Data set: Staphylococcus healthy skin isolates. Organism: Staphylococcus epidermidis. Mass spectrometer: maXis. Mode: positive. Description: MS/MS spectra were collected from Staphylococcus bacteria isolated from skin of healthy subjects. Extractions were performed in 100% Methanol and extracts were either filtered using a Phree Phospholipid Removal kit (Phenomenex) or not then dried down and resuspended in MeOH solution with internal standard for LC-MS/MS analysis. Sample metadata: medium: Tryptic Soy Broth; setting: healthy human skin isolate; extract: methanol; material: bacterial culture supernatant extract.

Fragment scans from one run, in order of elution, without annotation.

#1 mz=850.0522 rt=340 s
>70%: 808.0075
10-30%: 226.9012, 479.2357, 251.0820, 231.1160, 345.1617, 429.2434, 457.2706, 413.9380, 543.8471, 807.8740, 676.9941, 603.6934, 236.9583

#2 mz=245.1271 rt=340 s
>70%: 144.1283
30-70%: 121.0788
10-30%: 105.9729, 124.0831

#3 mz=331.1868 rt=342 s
>70%: 331.1862
10-30%: 243.0855, 208.1240, 123.1067, 295.2301, 287.2347, 288.9838, 109.1007, 193.1556, 267.8564

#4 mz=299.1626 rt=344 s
>70%: 299.1657
10-30%: 243.0980
<10%: 215.1365, 123.1157, 189.0767, 297.2462, 253.1772, 257.2558, 282.2789, 261.2203, 187.0414, 282.2122, 234.2246, 275.2626

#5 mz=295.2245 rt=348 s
>70%: 295.2208
10-30%: 99.0818, 121.1037, 265.1345, 219.2130, 266.8585, 249.2188, 165.1174, 222.1180, 279.2313, 235.1637, 237.1771

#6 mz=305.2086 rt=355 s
>70%: 91.0471
30-70%: 201.6644

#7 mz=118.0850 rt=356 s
>70%: 118.0864
10-30%: 118.0502

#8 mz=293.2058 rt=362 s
>70%: 293.2017
10-30%: 235.1631, 221.1196, 181.1288, 117.0879, 197.1312, 272.0735, 277.2107, 219.1657
<10%: 249.2114, 251.0665

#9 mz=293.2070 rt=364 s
>70%: 293.2026
10-30%: 274.9850, 82.9479, 197.1191, 205.0359, 235.1682
<10%: 252.0600, 291.1144

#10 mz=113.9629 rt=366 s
>70%: 114.0919
10-30%: 113.9655
<10%: 113.6683

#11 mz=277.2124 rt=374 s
>70%: 277.2133
10-30%: 107.0701, 165.0552, 219.0413
<10%: 218.9675, 83.0281, 201.9444

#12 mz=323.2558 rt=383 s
>70%: 323.2526
10-30%: 265.2510, 321.2267, 321.1616, 263.1935, 278.8509, 306.2422

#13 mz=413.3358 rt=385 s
>70%: 175.1060, 112.0778
30-70%: 121.0358, 141.0527, 113.0810, 246.0643, 396.3334, 371.2180
10-30%: 331.2163, 411.1169, 408.1445

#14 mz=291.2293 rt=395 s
>70%: 291.2254
10-30%: 80.9384
<10%: 187.1053, 233.1259, 239.1075, 252.1797, 228.1190, 144.9385, 274.1303, 277.8358

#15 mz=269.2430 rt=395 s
>70%: 269.2399
10-30%: 171.0296, 135.1168

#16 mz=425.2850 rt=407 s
>70%: 425.2808
10-30%: 323.8921, 410.2960
<10%: 246.0477, 368.9711, 358.2439, 423.3344, 369.8619, 380.0055, 373.2175, 403.8429, 210.1970, 229.1211

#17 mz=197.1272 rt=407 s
>70%: 172.9748
30-70%: 169.1262, 82.9478

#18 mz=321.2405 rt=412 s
>70%: 321.2376
10-30%: 319.2282
<10%: 319.1940, 279.1886, 195.0962, 239.9155, 221.1874

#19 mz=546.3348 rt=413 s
>70%: 487.2943, 375.1640
30-70%: 319.1061, 488.3124, 263.0464, 431.2377
10-30%: 376.1623, 432.2389, 377.1693
<10%: 142.9451, 338.9102, 319.0648, 290.1582, 488.1877

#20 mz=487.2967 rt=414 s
>70%: 431.2342, 375.1712, 487.2901
30-70%: 319.1095, 432.2373, 376.1754, 263.0426
10-30%: 320.1146
<10%: 319.0644, 368.2007, 129.0560, 433.2097, 337.1263, 427.3004

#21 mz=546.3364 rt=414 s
>70%: 375.1721
30-70%: 487.2964
10-30%: 263.0437, 319.1058, 488.3018
<10%: 376.1684, 487.0977, 431.2439, 487.1975, 489.2951, 263.0082, 449.8109, 229.0448, 123.0360

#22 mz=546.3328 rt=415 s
>70%: 487.2965, 375.1706, 431.2314
30-70%: 488.2968, 319.1100, 263.0446, 487.2463
10-30%: 263.0220, 376.1833, 432.2260, 193.0457, 470.8094, 432.1945, 433.2487

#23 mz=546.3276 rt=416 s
>70%: 487.3011, 319.1032
30-70%: 375.1701, 431.2361
10-30%: 263.0411, 488.3246, 196.8594, 375.1381, 269.1364, 489.3121, 96.9170, 488.2896, 399.2418, 487.2297

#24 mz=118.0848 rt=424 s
>70%: 118.0863
30-70%: 118.0641
10-30%: 118.1239, 117.9561

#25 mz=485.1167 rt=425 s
>70%: 129.0561, 228.0445
30-70%: 327.1570, 465.2956, 451.2400, 263.0381, 248.1104, 265.2337, 337.9450, 286.0028, 472.2717, 263.2339, 316.9939, 254.8051

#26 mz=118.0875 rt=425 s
>70%: 118.0865
<10%: 118.3020

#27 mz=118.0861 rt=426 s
>70%: 118.0872
10-30%: 100.1090

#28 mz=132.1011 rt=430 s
>70%: 132.0981
10-30%: 121.9664, 86.0993
<10%: 124.3221

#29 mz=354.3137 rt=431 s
>70%: 331.3040
10-30%: 230.1463, 316.7871, 338.3412, 348.0304, 312.1877, 239.8878, 313.2838, 295.2759, 313.8522
<10%: 349.3165, 294.8031, 159.0967, 333.3134

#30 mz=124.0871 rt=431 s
>70%: 124.0884
10-30%: 123.9527
<10%: 124.4886

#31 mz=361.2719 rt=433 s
>70%: 223.0926, 117.0691, 125.0559
30-70%: 301.2243, 359.1584, 343.1720
10-30%: 221.1637

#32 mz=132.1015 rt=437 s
>70%: 132.0998
30-70%: 86.0961
<10%: 86.2152

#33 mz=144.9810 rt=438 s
>70%: 144.9794
30-70%: 121.9642
10-30%: 86.0961, 132.9678, 79.0099, 131.9577
<10%: 122.9674, 122.9288

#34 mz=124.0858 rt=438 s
>70%: 124.0878
10-30%: 105.8482, 115.9603

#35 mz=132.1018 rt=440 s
>70%: 132.0998
10-30%: 121.9591

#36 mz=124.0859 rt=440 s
>70%: 124.0854
<10%: 115.9640

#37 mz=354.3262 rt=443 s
>70%: 354.3252, 331.3087
30-70%: 319.2857, 163.1428, 309.3100
10-30%: 314.2995, 183.1785, 97.0991, 135.1216, 81.0692, 320.2967, 125.1209, 350.3217, 164.9285

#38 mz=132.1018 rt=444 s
>70%: 132.0998
30-70%: 121.9637
10-30%: 86.0930, 91.0583

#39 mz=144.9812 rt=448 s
>70%: 144.9784, 121.9660
10-30%: 118.0669
<10%: 127.2571

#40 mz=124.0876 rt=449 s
>70%: 124.0855
10-30%: 123.9641
<10%: 123.0912, 124.3199

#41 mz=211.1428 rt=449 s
>70%: 211.1438
10-30%: 151.0936

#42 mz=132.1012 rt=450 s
>70%: 132.0975
10-30%: 86.0966, 117.9338, 87.0937

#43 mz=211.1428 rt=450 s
>70%: 211.1407
10-30%: 195.1407
<10%: 183.1527, 178.0899, 149.0656, 153.0507, 195.0695, 186.0901

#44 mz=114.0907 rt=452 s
>70%: 114.0941
10-30%: 102.5116, 90.9406

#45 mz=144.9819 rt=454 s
>70%: 121.9671, 144.9822

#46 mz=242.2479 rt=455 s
>70%: 163.1480
30-70%: 218.9779
10-30%: 215.1581

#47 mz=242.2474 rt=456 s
>70%: 242.2463
30-70%: 242.2850
10-30%: 241.1305
<10%: 242.1894, 240.9771

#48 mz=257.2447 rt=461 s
>70%: 103.0715

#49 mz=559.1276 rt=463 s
>70%: 111.0803, 441.2845, 373.1039, 316.7799, 224.0641
30-70%: 551.7847, 116.8884, 372.1031, 264.9931, 557.3850, 299.0511, 226.0561, 242.8448, 349.8094

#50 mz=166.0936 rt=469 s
>70%: 166.0921
10-30%: 124.0816, 148.0821, 150.0925, 120.0791, 125.0190
<10%: 149.0715, 123.0186

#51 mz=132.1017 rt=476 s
>70%: 132.0996, 86.0994
30-70%: 121.9676
10-30%: 86.0638, 105.0758

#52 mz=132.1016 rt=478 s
>70%: 132.1038, 86.0980
10-30%: 121.9680, 115.9577

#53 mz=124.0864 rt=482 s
>70%: 124.0862
<10%: 124.0406, 123.9600, 123.0902

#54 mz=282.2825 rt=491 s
>70%: 243.2187, 97.0966, 80.9419
10-30%: 95.0807

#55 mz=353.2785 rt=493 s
>70%: 331.2857
30-70%: 223.0920, 276.2545, 195.1070, 291.2707, 145.1036, 313.2971, 99.0628, 235.2106, 267.2442, 334.2836, 349.3174
10-30%: 351.2422, 306.0742

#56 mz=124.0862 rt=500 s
>70%: 124.0878
10-30%: 123.0912
<10%: 124.0359, 123.9641

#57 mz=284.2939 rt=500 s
>70%: 213.1101, 123.1170
30-70%: 264.8617, 243.1215, 252.9028, 228.8979

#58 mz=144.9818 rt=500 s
>70%: 121.9651, 144.9790
<10%: 131.9612, 103.9418, 121.9190

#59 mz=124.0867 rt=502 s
>70%: 124.0853
<10%: 97.1941

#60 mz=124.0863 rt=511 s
>70%: 124.0865
<10%: 83.0595

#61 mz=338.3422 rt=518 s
>70%: 170.1413, 321.3203, 221.1954, 165.1745
30-70%: 208.8833, 219.1725, 264.1674, 185.1670, 244.8400, 200.8567, 298.2844, 169.0889
10-30%: 299.3097, 247.2409

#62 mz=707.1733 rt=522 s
>70%: 707.1716
10-30%: 357.0839, 111.1239, 429.0954, 356.0648, 223.0629, 298.8069
<10%: 373.1081, 301.0582, 207.1637, 280.9277, 286.9843, 697.9430, 421.1837

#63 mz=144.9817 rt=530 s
>70%: 144.9806, 121.9650
10-30%: 103.9530
<10%: 131.9581, 122.9650

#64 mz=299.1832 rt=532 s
>70%: 299.1846
10-30%: 172.0445, 244.2269
<10%: 154.1457

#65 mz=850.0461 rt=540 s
>70%: 808.0005
30-70%: 583.9794, 808.9932, 850.0521, 695.9952
10-30%: 655.5958, 228.9193, 297.9421, 201.0662, 413.1544, 369.2373, 471.9654, 357.9441, 683.3672

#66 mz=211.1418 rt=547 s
>70%: 211.1422
10-30%: 167.1563

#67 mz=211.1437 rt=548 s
>70%: 211.1448
<10%: 183.1516

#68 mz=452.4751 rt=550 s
>70%: 452.4813
<10%: 228.2259, 165.0536, 226.2197, 162.0488, 256.2731, 392.9341, 344.7726, 269.0755, 450.3060, 257.2658, 271.2068

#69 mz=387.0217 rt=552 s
>70%: 190.9000
30-70%: 191.8942
10-30%: 297.0841, 184.1047, 353.1330, 329.3257, 355.0594, 325.2729, 385.2462, 341.1897
<10%: 369.1392

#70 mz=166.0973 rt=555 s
>70%: 166.0941
30-70%: 120.0759
10-30%: 123.0948, 95.0580, 83.0586

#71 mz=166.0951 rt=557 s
>70%: 139.1029, 151.0481

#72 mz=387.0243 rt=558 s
>70%: 190.9007
10-30%: 341.1846, 219.0863, 162.9081, 177.0968, 237.1002, 385.2698, 338.3283, 219.1100, 197.1287, 221.0701, 191.9101, 385.2356, 308.0506

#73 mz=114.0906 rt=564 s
>70%: 114.0896
10-30%: 96.0798

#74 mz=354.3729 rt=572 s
>70%: 227.1245, 123.0390, 224.1417, 295.0360, 209.0596, 191.0386, 181.1173, 335.1809
30-70%: 337.3679, 338.2119

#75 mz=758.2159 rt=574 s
>70%: 359.0397, 758.2240
30-70%: 299.0598, 344.9792, 299.0231, 225.0440, 240.0998, 416.0484
10-30%: 342.0005, 239.1030, 425.1185, 281.0410, 355.0636, 415.0388

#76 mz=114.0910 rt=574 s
>70%: 114.0913
10-30%: 96.0769

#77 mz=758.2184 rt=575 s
>70%: 299.0622, 758.2168
30-70%: 239.0923, 282.0529, 299.9952, 504.1115, 285.0123
10-30%: 344.9521, 341.0143, 415.0310, 225.0413, 230.1347, 359.0092, 355.0835

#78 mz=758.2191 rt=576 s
>70%: 299.0618
30-70%: 239.0920, 355.0630, 359.0244, 169.0539, 429.0782, 301.0714, 504.1036, 267.9885, 504.1430, 111.0718, 344.9753, 430.0857
10-30%: 281.0452

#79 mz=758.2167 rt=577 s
>70%: 299.0586
30-70%: 758.2278, 281.0538
10-30%: 361.0263, 282.0392, 118.0894, 366.1546, 359.0372, 395.3149, 284.9757, 223.0731, 416.0460, 384.9644, 149.0267

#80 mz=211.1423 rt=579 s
>70%: 211.1448
10-30%: 165.0460

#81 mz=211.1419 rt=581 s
>70%: 211.1404
10-30%: 151.9408

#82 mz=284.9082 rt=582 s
>70%: 261.8837
30-70%: 243.8896, 279.9125, 240.8728, 232.8595
10-30%: 269.2023, 283.1057, 251.9058, 233.8732, 281.9074, 238.8777, 243.1319, 235.9175, 263.8971

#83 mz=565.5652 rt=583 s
>70%: 282.2721, 310.3054
30-70%: 311.3150, 281.2913, 563.3641
10-30%: 563.3386, 312.3172, 309.3196, 188.0386, 563.4179, 299.2786, 283.2796, 563.2773, 293.2015

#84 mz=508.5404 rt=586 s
>70%: 282.2604, 265.1966, 282.2913, 299.2984, 351.2549, 271.2847
30-70%: 83.0824, 154.0583, 254.2086, 281.2843, 283.2290, 256.2581, 307.0529, 253.2729

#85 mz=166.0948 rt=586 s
>70%: 166.0970
10-30%: 149.0595
<10%: 120.0833

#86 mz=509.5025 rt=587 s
>70%: 282.2834
30-70%: 509.4951, 299.2895, 254.2516, 289.0543, 198.8864
10-30%: 223.0798, 226.2070, 203.1487, 255.2432, 463.4352, 310.3112, 254.1895, 448.4106

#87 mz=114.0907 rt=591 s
>70%: 114.0896
10-30%: 114.0535

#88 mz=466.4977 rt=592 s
>70%: 466.4930
10-30%: 365.1816, 86.0936, 235.1690, 293.1270, 421.1978, 409.1748, 307.2039, 201.8463, 214.0673, 397.9812
<10%: 211.1397, 319.1250, 192.8511

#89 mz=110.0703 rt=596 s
>70%: 110.0714
30-70%: 109.0755
10-30%: 110.1961

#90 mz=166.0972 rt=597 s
>70%: 143.9939, 84.9591
30-70%: 162.0064, 124.0863, 125.0840, 142.9682, 120.0713, 133.9704
10-30%: 148.0775, 125.9865, 149.0796, 116.9579
